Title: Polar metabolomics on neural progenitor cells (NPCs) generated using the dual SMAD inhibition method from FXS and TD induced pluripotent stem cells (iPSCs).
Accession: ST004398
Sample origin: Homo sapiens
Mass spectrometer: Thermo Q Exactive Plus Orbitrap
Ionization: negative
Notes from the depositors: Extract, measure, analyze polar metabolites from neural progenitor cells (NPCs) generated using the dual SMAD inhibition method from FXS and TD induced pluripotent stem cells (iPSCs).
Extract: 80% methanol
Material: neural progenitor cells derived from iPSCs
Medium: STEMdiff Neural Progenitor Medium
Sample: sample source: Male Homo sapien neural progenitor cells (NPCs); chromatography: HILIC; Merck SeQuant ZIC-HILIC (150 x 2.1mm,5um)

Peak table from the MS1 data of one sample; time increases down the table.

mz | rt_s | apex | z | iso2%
244.084 | 376 | 4.4e5 | - | -
213.078 | 376 | 4.3e5 | - | -
267.100 | 376 | 4.2e5 | - | -
201.089 | 376 | 4.1e5 | - | -
132.039 | 376 | 4.1e5 | - | -
144.019 | 376 | 4.1e5 | - | -
215.093 | 376 | 4.0e5 | - | -
106.043 | 376 | 3.3e5 | - | -
266.116 | 376 | 3.0e5 | - | -
258.100 | 376 | 2.8e5 | - | -
151.025 | 376 | 2.7e5 | - | -
149.071 | 376 | 2.6e5 | - | -
163.050 | 376 | 2.6e5 | - | -
170.071 | 376 | 2.5e5 | - | -
179.093 | 376 | 2.4e5 | - | -
214.109 | 376 | 2.4e5 | - | -
204.052 | 376 | 2.3e5 | - | -
216.052 | 376 | 2.3e5 | - | -
294.111 | 376 | 2.3e5 | - | -
186.067 | 376 | 2.0e5 | - | -
252.089 | 376 | 1.9e5 | - | -
228.052 | 376 | 1.8e5 | - | -
310.106 | 376 | 1.8e5 | - | -
250.085 | 376 | 1.8e5 | - | -
283.095 | 376 | 1.7e5 | - | -
265.121 | 376 | 1.7e5 | - | -
297.111 | 376 | 1.7e5 | - | -
228.100 | 376 | 1.6e5 | - | -
283.131 | 376 | 1.6e5 | - | -
245.068 | 376 | 1.6e5 | - | -
125.054 | 376 | 1.5e5 | - | -
225.078 | 376 | 1.4e5 | - | -
298.914 | 376 | 1.8e5 | - | -
372.971 | 379 | 2.6e5 | 1 | -
149.035 | 380 | 5.1e5 | - | -
205.109 | 380 | 1.5e5 | - | -
101.034 | 380 | 1.4e5 | - | -
138.030 | 382 | 1.4e6 | - | -
191.019 | 382 | 1.4e6 | - | -
123.019 | 382 | 1.4e6 | - | -
